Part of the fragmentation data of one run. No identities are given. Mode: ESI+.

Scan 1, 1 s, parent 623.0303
[393.9711, 155] [455.9800, 133] [477.9956, 252] [540.0017, 810] [623.0359, 1000]

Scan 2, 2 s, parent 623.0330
[331.0050, 172] [373.9743, 231] [393.9728, 243] [415.9668, 190] [455.9901, 182] [477.9838, 476] [540.0054, 839] [558.0063, 224] [623.0279, 1000]

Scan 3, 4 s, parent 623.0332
[539.9985, 596] [540.9970, 234] [558.0187, 177] [623.0317, 1000]

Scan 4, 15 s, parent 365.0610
[185.0186, 156] [186.0253, 28] [203.0291, 1000] [204.0328, 66] [365.0591, 328]

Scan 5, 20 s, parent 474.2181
[86.1007, 518] [115.0899, 70] [116.0742, 178] [127.0409, 48] [129.1048, 117] [132.1038, 1000] [133.0662, 94] [133.1018, 44] [134.0492, 62] [166.0586, 47]

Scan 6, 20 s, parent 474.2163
[86.1001, 602] [116.0380, 74] [116.0720, 67] [127.0413, 44] [129.1065, 48] [132.1036, 1000] [133.0625, 66] [133.1053, 73] [134.0471, 135] [173.1281, 62]

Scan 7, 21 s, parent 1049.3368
[360.1541, 13] [365.1037, 1000] [366.1063, 150] [367.1091, 24] [705.1730, 16] [707.2087, 23] [922.0049, 191] [922.1120, 12] [923.0028, 20]

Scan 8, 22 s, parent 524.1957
[119.0524, 81] [123.0477, 148] [136.0775, 1000] [137.0809, 96] [147.0455, 89] [148.0484, 43] [165.0565, 958] [166.0585, 41] [182.0815, 756] [183.0832, 67]

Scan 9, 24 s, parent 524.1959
[119.0517, 119] [123.0465, 144] [136.0774, 820] [137.0784, 52] [147.0467, 117] [165.0559, 1000] [166.0626, 91] [182.0819, 620] [184.0757, 37] [226.1205, 32]

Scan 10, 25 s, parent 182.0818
[77.0439, 120] [91.0582, 1000] [92.0630, 60] [95.0533, 218] [107.0521, 444] [118.0671, 60] [119.0498, 243] [123.0504, 60] [134.0616, 63] [136.0784, 142]

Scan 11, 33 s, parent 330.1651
[103.0576, 156] [107.0517, 51] [110.0751, 62] [120.0827, 1000] [121.0871, 129] [125.0755, 35] [130.0888, 51] [149.0600, 44] [166.0869, 171] [235.1014, 35]

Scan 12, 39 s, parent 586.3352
[129.1040, 84] [185.1650, 238] [213.1599, 195] [344.1779, 122] [351.2027, 107] [436.7454, 248] [437.2430, 126] [480.2600, 275] [480.7586, 117] [586.3336, 1000]

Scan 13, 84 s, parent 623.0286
[331.9487, 119] [351.9610, 137] [391.9796, 108] [393.9669, 156] [415.9825, 171] [475.9994, 123] [477.9833, 392] [539.9977, 671] [540.0588, 112] [623.0328, 1000]

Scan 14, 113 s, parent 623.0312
[193.9504, 110] [413.9771, 180] [415.9743, 110] [457.9800, 158] [475.9975, 293] [477.9962, 393] [540.0047, 1000] [558.0213, 311] [602.0331, 112] [623.0296, 522]

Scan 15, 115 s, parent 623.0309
[331.9419, 166] [393.9706, 210] [413.9713, 171] [455.9813, 403] [475.9960, 448] [477.9832, 327] [540.0099, 1000] [541.0092, 280] [558.0067, 489] [623.0354, 830]

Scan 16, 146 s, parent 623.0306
[156.1028, 191] [333.9479, 296] [353.9455, 185] [393.9666, 372] [455.9784, 291] [477.9769, 327] [478.0124, 154] [540.0058, 1000] [558.0155, 413] [623.0345, 777]

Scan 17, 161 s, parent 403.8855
[84.0845, 158] [129.1043, 604] [166.0617, 275] [209.1370, 325] [220.1109, 188] [221.1117, 153] [237.1337, 1000] [240.1355, 277] [251.1486, 162] [350.2179, 369]

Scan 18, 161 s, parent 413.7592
[129.1042, 307] [136.0757, 237] [170.0654, 152] [215.1370, 1000] [248.1682, 151] [253.1698, 181] [298.1794, 454] [354.1730, 196] [371.1508, 157] [405.2504, 168]

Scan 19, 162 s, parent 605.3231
[166.0612, 181] [215.1404, 210] [237.1305, 263] [238.1406, 123] [291.1461, 170] [350.2155, 150] [473.1951, 150] [603.2957, 119] [603.7874, 121] [605.3227, 1000]

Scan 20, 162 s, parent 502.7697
[129.1052, 753] [222.1217, 267] [240.1322, 595] [243.1378, 524] [244.0933, 295] [291.1415, 387] [351.1637, 497] [369.1754, 881] [387.1843, 310] [500.2679, 1000]

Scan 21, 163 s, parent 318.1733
[84.0857, 243] [110.0739, 677] [129.1047, 479] [130.0878, 253] [136.0767, 284] [166.0619, 419] [220.1106, 433] [237.1340, 1000] [251.1495, 372] [258.1442, 469]

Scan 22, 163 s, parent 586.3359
[185.1664, 189] [213.1589, 197] [300.1938, 69] [436.7433, 246] [437.2454, 136] [480.2584, 333] [480.7596, 136] [481.2716, 54] [577.3336, 56] [586.3350, 1000]

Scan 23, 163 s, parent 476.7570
[110.0740, 355] [147.1143, 359] [166.0626, 426] [209.1391, 442] [220.1068, 320] [237.1332, 1000] [251.1499, 313] [427.2184, 654] [427.7224, 296] [476.7547, 953]

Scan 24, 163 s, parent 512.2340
[102.0576, 122] [110.0733, 250] [116.0728, 1000] [136.0795, 124] [215.1367, 134] [239.1138, 229] [240.1741, 123] [267.1069, 128] [439.1502, 201] [471.7180, 198]

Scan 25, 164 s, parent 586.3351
[187.1092, 128] [213.1571, 285] [229.1517, 145] [291.1436, 153] [344.1790, 175] [436.7425, 325] [473.1863, 134] [480.2551, 354] [480.7510, 140] [586.3343, 1000]

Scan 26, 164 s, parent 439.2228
[110.0756, 440] [143.1209, 274] [171.1158, 242] [199.1107, 226] [215.1386, 1000] [354.1678, 798] [354.6675, 198] [356.1476, 188] [396.1485, 290] [424.1436, 220]

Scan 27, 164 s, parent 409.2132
[86.1028, 237] [110.0746, 618] [120.0824, 368] [129.1051, 1000] [166.0849, 292] [181.1185, 221] [201.1249, 631] [209.1013, 357] [226.1152, 449] [409.2177, 234]

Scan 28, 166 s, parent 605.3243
[166.0630, 126] [209.1376, 71] [237.1358, 333] [291.1461, 68] [329.1806, 65] [350.2178, 287] [451.2662, 75] [484.2313, 88] [555.7941, 107] [605.3232, 1000]

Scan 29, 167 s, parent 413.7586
[84.0858, 140] [129.1020, 157] [215.1393, 1000] [216.1427, 178] [253.1662, 191] [298.1825, 539] [306.6935, 185] [371.2006, 150] [398.2817, 138] [413.7593, 371]

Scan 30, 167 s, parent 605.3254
[129.1081, 89] [166.0616, 156] [220.1058, 183] [237.1341, 366] [350.2179, 229] [451.2664, 123] [546.7844, 135] [555.7968, 103] [596.3207, 104] [605.3250, 1000]

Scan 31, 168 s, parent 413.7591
[84.0851, 386] [110.0727, 200] [129.1035, 213] [215.1395, 1000] [253.1642, 235] [298.1822, 370] [306.6920, 287] [371.2052, 178] [398.2832, 215] [413.7583, 512]

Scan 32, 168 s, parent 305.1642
[84.0854, 237] [120.0850, 260] [129.1041, 1000] [147.1129, 140] [173.1298, 583] [209.0911, 320] [226.1165, 297] [237.1361, 162] [244.1291, 153] [275.1222, 176]

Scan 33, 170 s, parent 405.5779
[110.0740, 358] [129.1046, 799] [166.0622, 445] [209.1398, 222] [220.1081, 396] [237.1344, 1000] [240.1329, 312] [251.1496, 290] [350.2175, 528] [380.1900, 229]

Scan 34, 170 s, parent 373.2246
[110.0728, 237] [129.1042, 1000] [173.1283, 241] [185.0547, 323] [201.1234, 651] [215.1422, 154] [240.1348, 358] [243.1698, 147] [260.1963, 196] [371.2270, 195]

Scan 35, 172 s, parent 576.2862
[110.0758, 75] [229.1202, 71] [229.1530, 104] [320.1738, 87] [321.1724, 99] [330.1266, 97] [348.1669, 278] [560.2461, 76] [574.3190, 65] [576.2842, 1000]

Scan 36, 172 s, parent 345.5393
[84.0853, 373] [110.0737, 848] [120.0838, 308] [129.1037, 733] [142.0891, 238] [159.0924, 543] [169.1030, 213] [183.1111, 415] [201.1239, 1000] [209.1050, 374]

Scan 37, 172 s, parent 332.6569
[110.0745, 514] [120.0824, 298] [129.1030, 187] [136.0775, 575] [156.0776, 1000] [174.0927, 149] [192.1020, 193] [235.1178, 353] [237.1237, 360] [253.1294, 397]

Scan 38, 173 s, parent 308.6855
[103.0562, 211] [110.0741, 627] [120.0833, 1000] [129.1046, 469] [156.0761, 666] [159.0967, 211] [187.1063, 190] [187.1465, 180] [201.1222, 244] [275.1139, 187]

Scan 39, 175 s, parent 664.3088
[110.0724, 146] [129.1040, 148] [156.0785, 641] [201.1273, 153] [235.1178, 370] [237.1231, 577] [253.1300, 1000] [254.1321, 202] [265.1212, 254] [664.3093, 421]

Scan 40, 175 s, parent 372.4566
[110.0738, 1000] [129.1047, 484] [166.0619, 289] [181.1103, 340] [201.1247, 419] [209.1026, 402] [234.1244, 216] [251.1482, 255] [266.1609, 252] [328.1471, 232]

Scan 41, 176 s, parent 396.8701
[103.0578, 94] [110.0736, 281] [120.0830, 1000] [129.1058, 145] [130.0906, 121] [147.1161, 114] [195.0888, 108] [201.1254, 233] [225.0983, 116] [363.6974, 102]

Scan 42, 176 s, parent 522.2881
[129.1053, 180] [185.1645, 1000] [201.1242, 190] [213.1606, 880] [300.1896, 447] [372.6965, 790] [373.1995, 206] [407.2074, 167] [416.2110, 532] [522.2925, 262]

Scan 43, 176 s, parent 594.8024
[120.0846, 57] [147.1147, 63] [201.1207, 50] [246.1795, 57] [263.1024, 69] [363.6950, 79] [463.7529, 108] [589.3309, 81] [592.2997, 56] [594.8016, 1000]

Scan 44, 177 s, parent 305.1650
[84.0837, 282] [110.0743, 110] [120.0834, 191] [129.1050, 1000] [130.1038, 130] [173.1293, 426] [209.0911, 250] [226.1181, 305] [244.1300, 134] [294.1794, 158]

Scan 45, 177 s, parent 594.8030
[120.0839, 70] [147.1134, 86] [246.1761, 75] [263.1024, 119] [407.2118, 79] [463.7520, 86] [464.2551, 92] [589.3264, 56] [591.8060, 55] [594.8018, 1000]

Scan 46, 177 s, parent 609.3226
[129.1051, 1000] [173.1281, 634] [201.1202, 213] [226.1181, 473] [227.1025, 238] [237.1367, 313] [244.1280, 549] [294.1790, 438] [409.2047, 173] [609.3199, 614]

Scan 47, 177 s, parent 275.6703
[110.0742, 1000] [116.0736, 212] [120.0833, 341] [124.0883, 133] [129.1056, 133] [166.0633, 206] [181.1099, 234] [207.1321, 181] [209.1036, 271] [235.1191, 464]

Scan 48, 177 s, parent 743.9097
[136.0612, 36] [147.0775, 44] [388.0883, 37] [403.1897, 31] [626.3158, 44] [629.3133, 35] [636.8437, 149] [637.3380, 56] [741.3729, 62] [743.9075, 1000]

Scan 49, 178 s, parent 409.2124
[110.0738, 1000] [120.0836, 304] [129.1046, 693] [166.0868, 172] [181.1091, 418] [201.1238, 396] [209.1024, 781] [226.1191, 310] [296.1344, 205] [409.2150, 225]

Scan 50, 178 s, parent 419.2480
[98.0636, 315] [110.0733, 384] [116.0739, 1000] [120.0842, 288] [129.1031, 279] [143.0841, 575] [161.0930, 665] [171.0783, 816] [173.1299, 342] [189.0848, 245]

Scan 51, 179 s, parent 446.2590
[86.1003, 380] [129.1045, 606] [143.0832, 406] [171.1133, 530] [183.1131, 341] [188.1065, 392] [198.0871, 1000] [201.1258, 348] [202.0822, 314] [216.0976, 443]

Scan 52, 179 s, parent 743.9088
[440.2503, 55] [450.2358, 36] [473.1808, 35] [623.7872, 34] [636.8420, 95] [741.3140, 37] [741.3881, 138] [741.9206, 33] [742.3449, 56] [743.9073, 1000]

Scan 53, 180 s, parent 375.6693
[84.0851, 222] [110.0738, 1000] [120.0828, 500] [129.1047, 897] [181.1079, 223] [209.1039, 275] [215.1391, 240] [241.1255, 263] [251.1480, 207] [256.1310, 195]

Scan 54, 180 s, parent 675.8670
[214.1155, 131] [313.1870, 143] [353.2183, 232] [371.2299, 143] [458.2536, 210] [557.2496, 169] [640.3636, 131] [673.3708, 184] [674.3392, 505] [675.8612, 1000]

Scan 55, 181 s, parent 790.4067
[136.0768, 219] [257.1595, 117] [286.1758, 167] [417.1791, 117] [435.1877, 274] [579.1974, 169] [787.3985, 130] [787.4543, 123] [788.4296, 186] [790.4104, 1000]

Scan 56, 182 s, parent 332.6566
[110.0738, 420] [120.0826, 205] [129.1044, 115] [136.0772, 562] [156.0784, 1000] [157.0801, 116] [192.1012, 120] [235.1192, 413] [237.1228, 245] [253.1294, 377]

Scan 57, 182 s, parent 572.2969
[203.1006, 264] [229.1523, 390] [231.0973, 375] [291.1437, 1000] [292.1446, 296] [442.2216, 304] [456.2096, 303] [464.7163, 517] [465.2277, 307] [507.2637, 448]

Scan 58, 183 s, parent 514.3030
[120.0830, 273] [166.0865, 546] [187.1060, 289] [192.0782, 275] [209.1052, 320] [215.1372, 387] [269.1225, 407] [315.1699, 274] [499.2831, 280] [514.2999, 1000]

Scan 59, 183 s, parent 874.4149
[213.0879, 69] [343.1206, 75] [383.1885, 91] [401.2012, 1000] [402.2030, 231] [456.2046, 87] [474.2155, 77] [502.2452, 104] [757.3419, 86] [874.4171, 545]

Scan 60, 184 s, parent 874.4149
[284.1201, 69] [343.1265, 83] [383.1910, 68] [401.2014, 1000] [402.2024, 172] [456.2063, 167] [474.2173, 58] [502.2448, 76] [871.4258, 58] [874.4108, 306]

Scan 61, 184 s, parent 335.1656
[110.0741, 495] [120.0826, 506] [129.1042, 385] [136.0772, 970] [156.0776, 1000] [188.0689, 387] [235.1191, 447] [237.1257, 271] [253.1258, 337] [278.1550, 306]

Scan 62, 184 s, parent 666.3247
[215.1358, 364] [230.1127, 416] [253.1297, 986] [263.1385, 367] [360.1936, 327] [450.1563, 360] [607.3391, 405] [663.3310, 339] [664.3068, 1000] [666.3209, 675]

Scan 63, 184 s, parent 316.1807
[110.0737, 368] [115.0918, 142] [116.0723, 130] [120.0829, 567] [129.1045, 1000] [132.0827, 249] [159.0928, 265] [170.0587, 222] [186.1250, 160] [303.2050, 153]

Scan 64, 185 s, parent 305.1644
[84.0850, 354] [86.1004, 159] [120.0831, 173] [128.1084, 109] [129.1044, 1000] [173.1292, 411] [184.1082, 179] [209.0917, 295] [226.1183, 203] [244.1275, 110]

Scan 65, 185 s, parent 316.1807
[115.0913, 173] [120.0826, 539] [129.1040, 1000] [130.0656, 173] [132.0825, 251] [159.0934, 358] [166.0636, 138] [170.0607, 293] [186.1252, 262] [187.0859, 211]

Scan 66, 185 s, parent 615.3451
[186.0882, 777] [215.1394, 454] [228.1339, 1000] [257.1221, 503] [297.1157, 525] [368.1590, 524] [368.1873, 566] [396.1813, 648] [484.2502, 493] [615.3478, 547]

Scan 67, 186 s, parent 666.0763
[215.1402, 332] [230.1112, 284] [253.1299, 393] [286.1775, 393] [360.1923, 604] [552.2640, 302] [569.0274, 410] [663.3304, 460] [664.3145, 1000] [666.0704, 422]

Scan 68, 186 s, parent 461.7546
[129.1035, 937] [136.0756, 595] [171.1125, 543] [201.1215, 1000] [215.1360, 635] [228.1336, 508] [229.1169, 647] [240.1332, 497] [247.1283, 549] [461.7532, 573]

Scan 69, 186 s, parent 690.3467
[185.0911, 139] [185.1283, 136] [251.1097, 177] [256.1642, 131] [268.1263, 230] [387.2187, 188] [435.1885, 1000] [506.2234, 185] [688.3855, 145] [690.3480, 176]

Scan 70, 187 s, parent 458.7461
[110.0735, 401] [120.0836, 426] [129.1044, 1000] [201.1223, 503] [215.1378, 466] [220.1079, 402] [229.1180, 448] [237.1345, 526] [409.2052, 351] [458.7449, 346]

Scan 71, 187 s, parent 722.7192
[229.1561, 48] [401.2086, 56] [498.2812, 61] [506.2133, 70] [510.1933, 45] [608.2631, 49] [609.2574, 68] [719.3764, 56] [720.3543, 164] [722.7199, 1000]

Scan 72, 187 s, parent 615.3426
[186.0871, 598] [228.1338, 1000] [229.1530, 262] [257.1261, 374] [299.1706, 255] [317.1773, 221] [396.1867, 620] [413.2104, 225] [484.2522, 360] [615.3390, 278]

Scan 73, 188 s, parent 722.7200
[147.0805, 72] [229.1545, 133] [506.2225, 139] [507.2259, 76] [608.2495, 173] [635.0206, 71] [719.3676, 94] [720.3167, 171] [720.3597, 204] [722.7168, 1000]

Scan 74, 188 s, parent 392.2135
[102.0601, 188] [110.0747, 1000] [119.0529, 164] [120.0844, 682] [136.0777, 922] [183.1488, 168] [186.0865, 172] [203.1084, 165] [209.1057, 283] [229.1555, 935]

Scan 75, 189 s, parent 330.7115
[86.0999, 195] [110.0717, 270] [120.0833, 310] [129.1054, 749] [136.0771, 1000] [156.0790, 213] [157.1121, 172] [174.1399, 195] [268.1777, 316] [285.2010, 609]

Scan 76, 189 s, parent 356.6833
[110.0735, 1000] [120.0826, 260] [129.1041, 198] [143.1183, 274] [175.0715, 188] [181.1080, 254] [203.0669, 179] [209.1036, 229] [269.1588, 564] [270.1667, 171]

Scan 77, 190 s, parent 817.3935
[213.0863, 115] [284.1229, 153] [302.1390, 73] [383.1919, 74] [399.1866, 133] [401.2019, 1000] [402.2057, 246] [403.1833, 116] [700.3104, 98] [817.3926, 270]

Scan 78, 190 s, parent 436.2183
[110.0739, 332] [118.0897, 158] [120.0836, 1000] [129.1061, 355] [136.0769, 211] [201.1238, 226] [213.0869, 336] [227.1144, 218] [284.1231, 293] [401.1959, 296]

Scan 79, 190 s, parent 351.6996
[86.1007, 179] [129.1031, 699] [132.0841, 330] [159.0928, 589] [170.0618, 1000] [171.0656, 194] [186.1278, 198] [188.0758, 167] [253.1670, 470] [270.1914, 341]

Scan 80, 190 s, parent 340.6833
[84.0855, 272] [110.0749, 178] [120.0837, 507] [129.1040, 1000] [131.0838, 177] [173.1289, 499] [209.0932, 258] [226.1197, 252] [229.1527, 524] [294.1808, 229]

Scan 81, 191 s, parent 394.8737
[86.1002, 446] [110.0745, 1000] [120.0839, 783] [129.1045, 383] [136.0783, 409] [147.1150, 294] [181.1021, 331] [207.1154, 277] [209.1027, 353] [229.1544, 657]

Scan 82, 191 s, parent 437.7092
[86.1001, 585] [120.0835, 446] [129.1041, 337] [173.0573, 257] [201.1241, 433] [213.0870, 1000] [284.1230, 521] [355.1567, 329] [383.1886, 285] [401.2006, 439]

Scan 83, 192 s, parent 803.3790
[415.2527, 899] [442.2281, 259] [472.2742, 538] [555.2054, 303] [573.2165, 365] [658.3038, 265] [668.2852, 824] [669.2897, 372] [686.3012, 759] [803.3755, 1000]

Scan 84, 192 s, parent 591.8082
[129.1051, 72] [147.1160, 73] [229.1197, 90] [260.0879, 197] [345.1742, 59] [370.2067, 50] [489.2642, 77] [490.7776, 105] [491.2781, 81] [591.8074, 1000]

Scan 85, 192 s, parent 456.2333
[110.0741, 452] [120.0828, 732] [129.1044, 395] [192.0758, 307] [209.1026, 806] [215.1382, 1000] [229.1546, 470] [312.1902, 373] [346.1639, 311] [384.8571, 297]

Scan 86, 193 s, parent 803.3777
[415.2532, 557] [472.2842, 295] [555.2053, 355] [559.3098, 470] [573.2103, 272] [668.2862, 1000] [669.2932, 380] [686.2975, 761] [687.3018, 252] [803.3795, 816]

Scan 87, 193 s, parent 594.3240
[129.1039, 94] [147.1141, 152] [203.0658, 76] [260.0871, 228] [405.7232, 116] [490.7770, 93] [491.2737, 110] [591.8071, 1000] [592.3085, 802] [592.8084, 334]

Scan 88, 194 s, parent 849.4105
[348.1662, 152] [349.1653, 38] [502.2484, 130] [503.2501, 37] [560.2468, 53] [639.3051, 27] [661.2939, 35] [662.2950, 33] [718.3181, 23] [849.4095, 1000]

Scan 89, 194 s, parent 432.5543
[110.0737, 805] [120.0830, 1000] [129.1043, 381] [166.0867, 185] [201.1231, 430] [215.1373, 448] [227.1114, 204] [258.0991, 202] [275.1251, 405] [404.1801, 202]

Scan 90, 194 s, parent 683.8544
[209.1031, 98] [215.1357, 70] [229.1563, 91] [230.1125, 69] [312.1909, 359] [313.1897, 86] [346.1629, 70] [470.2926, 113] [674.3710, 106] [683.8555, 1000]

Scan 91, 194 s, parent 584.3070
[101.0748, 848] [120.0825, 614] [161.0929, 864] [185.1644, 671] [229.1535, 678] [287.1147, 594] [294.1780, 728] [422.2411, 547] [457.2316, 1000] [582.3021, 601]

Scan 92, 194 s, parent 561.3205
[110.0734, 260] [197.1291, 223] [199.0897, 583] [201.1232, 1000] [215.1393, 317] [227.0812, 301] [227.1027, 284] [229.1181, 288] [322.1842, 241] [356.1284, 244]

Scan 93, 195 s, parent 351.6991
[129.1045, 385] [130.0667, 72] [132.0825, 271] [142.0674, 104] [159.0924, 337] [170.0603, 1000] [171.0637, 104] [186.1248, 166] [224.1032, 139] [267.1813, 99]

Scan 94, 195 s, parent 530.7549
[118.0889, 239] [120.0836, 1000] [229.1179, 300] [235.1096, 387] [249.1235, 267] [253.1153, 257] [263.1015, 555] [277.1182, 214] [416.6986, 329] [522.2419, 317]

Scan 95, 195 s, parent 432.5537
[110.0743, 1000] [120.0827, 817] [129.1036, 237] [169.0974, 181] [201.1264, 344] [215.1387, 860] [247.1307, 215] [258.0984, 286] [275.1250, 616] [285.1350, 242]

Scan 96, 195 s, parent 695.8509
[215.1380, 230] [244.0919, 734] [357.1736, 467] [514.2636, 269] [596.3019, 211] [613.3354, 186] [674.3440, 261] [692.8171, 260] [693.3553, 217] [695.8530, 1000]

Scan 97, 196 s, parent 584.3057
[84.0472, 421] [161.0928, 1000] [187.1078, 482] [229.1543, 827] [248.1611, 562] [271.1421, 678] [287.1166, 547] [322.1866, 682] [422.8832, 557] [454.9022, 410]

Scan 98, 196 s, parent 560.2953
[199.0893, 628] [201.0868, 311] [201.1234, 760] [229.1170, 586] [356.1259, 763] [357.1760, 816] [427.1632, 645] [557.3726, 823] [558.2587, 1000] [558.3782, 546]

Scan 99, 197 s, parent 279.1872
[86.1004, 114] [103.0573, 54] [120.0830, 507] [138.0654, 92] [155.0834, 100] [166.0840, 66] [197.1032, 1000] [198.1052, 132] [214.1307, 557] [215.1332, 71]

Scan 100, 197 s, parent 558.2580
[197.1285, 194] [199.0919, 528] [200.0987, 190] [201.1233, 1000] [227.0917, 283] [229.1169, 308] [356.1264, 440] [357.1760, 207] [427.1656, 221] [558.2599, 189]

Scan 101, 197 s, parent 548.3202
[199.1816, 1000] [201.1246, 290] [203.0989, 247] [215.1386, 414] [227.1760, 426] [229.1188, 251] [231.0980, 263] [302.1335, 763] [539.3102, 325] [539.8160, 220]

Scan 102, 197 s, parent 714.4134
[171.1153, 363] [228.1346, 550] [299.1703, 643] [299.2060, 495] [388.2185, 391] [398.2414, 445] [486.2538, 380] [495.2522, 616] [583.3187, 628] [714.4139, 1000]

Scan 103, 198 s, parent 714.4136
[186.0890, 616] [228.1330, 950] [299.1691, 510] [299.2058, 654] [327.2015, 564] [398.2387, 436] [486.2550, 443] [495.2505, 608] [583.3166, 543] [714.4132, 1000]

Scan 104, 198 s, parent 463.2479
[110.0723, 714] [120.0845, 591] [129.1039, 605] [136.0789, 713] [161.0938, 497] [171.1126, 586] [185.1640, 1000] [209.1047, 466] [213.1593, 745] [215.1441, 509]

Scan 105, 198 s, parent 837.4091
[301.1139, 137] [441.1678, 201] [515.2466, 172] [655.3051, 133] [672.3318, 128] [794.3992, 264] [795.4073, 173] [820.3882, 255] [821.3885, 133] [837.4048, 1000]

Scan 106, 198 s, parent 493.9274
[110.0754, 222] [120.0832, 387] [129.1031, 224] [187.1086, 577] [215.1380, 1000] [223.1543, 193] [251.1493, 241] [312.1901, 271] [322.1879, 213] [383.1892, 189]

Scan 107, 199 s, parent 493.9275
[110.0742, 322] [120.0845, 428] [187.1079, 469] [215.1384, 1000] [251.1498, 219] [312.1892, 579] [322.1851, 327] [407.8760, 184] [413.2234, 186] [422.8853, 264]

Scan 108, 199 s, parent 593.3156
[185.1664, 357] [200.1029, 861] [201.0864, 840] [218.1142, 1000] [294.1808, 481] [455.9061, 488] [456.2429, 324] [487.9221, 370] [488.2541, 417] [563.9626, 336]

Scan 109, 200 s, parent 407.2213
[110.0741, 832] [120.0833, 1000] [156.0782, 604] [166.0864, 618] [169.0992, 438] [171.1125, 869] [178.1354, 229] [223.1537, 714] [237.1205, 447] [251.1494, 445]

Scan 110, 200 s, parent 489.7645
[86.1007, 371] [120.0833, 1000] [129.1051, 480] [187.1082, 584] [201.1227, 557] [229.1180, 660] [230.0765, 432] [245.0765, 316] [298.1385, 259] [343.1595, 389]

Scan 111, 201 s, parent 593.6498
[110.0744, 292] [185.1653, 479] [200.1028, 877] [201.0872, 1000] [218.1125, 494] [294.1805, 264] [455.9081, 708] [487.9240, 445] [488.2615, 446] [563.6324, 323]

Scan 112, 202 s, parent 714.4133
[186.0872, 372] [228.1339, 1000] [257.1246, 266] [299.1696, 557] [299.2065, 625] [327.2007, 432] [398.2367, 283] [495.2541, 344] [583.3185, 324] [714.4124, 493]

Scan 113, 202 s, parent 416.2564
[86.0998, 241] [129.1039, 364] [156.0785, 509] [157.1065, 222] [270.1902, 334] [284.1235, 351] [300.1525, 220] [355.2798, 763] [383.2736, 1000] [384.2777, 213]

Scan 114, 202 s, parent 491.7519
[110.0745, 190] [120.0831, 271] [187.1081, 1000] [201.1234, 129] [215.1369, 200] [223.1552, 259] [245.0765, 101] [251.1503, 334] [298.1377, 219] [312.1925, 126]

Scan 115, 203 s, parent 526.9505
[110.0740, 254] [120.0833, 797] [185.1653, 420] [209.1039, 225] [215.1386, 1000] [249.1234, 608] [253.1174, 634] [277.1171, 613] [312.1913, 748] [364.1467, 219]

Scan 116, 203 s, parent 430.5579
[110.0742, 607] [120.0831, 568] [169.0982, 364] [223.1561, 720] [227.1137, 688] [251.1490, 1000] [298.1400, 386] [326.1797, 217] [397.2179, 174] [419.2352, 180]

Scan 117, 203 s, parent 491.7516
[110.0736, 95] [120.0832, 119] [169.0976, 87] [187.1082, 1000] [188.1113, 91] [201.1235, 88] [215.1378, 89] [223.1553, 311] [251.1496, 358] [298.1380, 153]

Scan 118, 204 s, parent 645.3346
[110.0738, 71] [223.1548, 719] [227.1138, 175] [228.1157, 46] [251.1496, 1000] [252.1559, 112] [494.2686, 139] [520.2673, 59] [643.3743, 49] [645.3339, 1000]

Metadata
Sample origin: Homo sapiens
MS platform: maXis
Clinical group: cystic fibrosis
Extract: ethyl acetate and methanol
Material: sputum
Method: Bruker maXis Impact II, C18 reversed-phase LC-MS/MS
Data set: Longitudinal CF Sputum Samples
Accession: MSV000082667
